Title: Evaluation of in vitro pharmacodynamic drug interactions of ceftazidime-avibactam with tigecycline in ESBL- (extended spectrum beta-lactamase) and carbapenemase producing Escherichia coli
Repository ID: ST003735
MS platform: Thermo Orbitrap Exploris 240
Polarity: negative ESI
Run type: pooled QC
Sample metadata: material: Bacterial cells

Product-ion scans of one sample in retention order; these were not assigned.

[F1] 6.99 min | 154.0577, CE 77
abundant (>33%): m/z 47.9995
low abundance (<8%): m/z 68.5225 / 124.6512

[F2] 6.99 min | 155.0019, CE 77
abundant (>33%): m/z 44.2944 / 47.4386 / 47.8778 / 62.8993 / 66.6790 / 83.5722 / 104.8354

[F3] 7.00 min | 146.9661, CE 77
abundant (>33%): m/z 61.9885
low abundance (<8%): m/z 45.9936

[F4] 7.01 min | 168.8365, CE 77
abundant (>33%): m/z 168.8365
low abundance (<8%): m/z 55.2740 / 166.8345

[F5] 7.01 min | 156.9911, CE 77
abundant (>33%): m/z 59.0140
low abundance (<8%): m/z 75.5762 / 81.3036 / 118.8853 / 142.5891 / 143.5035

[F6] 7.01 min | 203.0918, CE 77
abundant (>33%): m/z 59.0141 / 121.0887
less abundant (8-33%): m/z 63.3212 / 106.4245 / 143.2210

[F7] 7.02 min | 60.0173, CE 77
abundant (>33%): m/z 60.0173

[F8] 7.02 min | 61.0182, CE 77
abundant (>33%): m/z 61.0182

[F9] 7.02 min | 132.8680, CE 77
abundant (>33%): m/z 132.8681
low abundance (<8%): m/z 52.9928 / 57.0346 / 129.1305

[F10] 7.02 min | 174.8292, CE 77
abundant (>33%): m/z 174.8285
less abundant (8-33%): m/z 61.8281 / 79.1578 / 162.9508

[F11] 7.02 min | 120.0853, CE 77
abundant (>33%): m/z 61.9885 / 120.0854
less abundant (8-33%): m/z 77.9695

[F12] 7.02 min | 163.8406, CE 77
abundant (>33%): m/z 163.8408
less abundant (8-33%): m/z 45.1474 / 157.0117
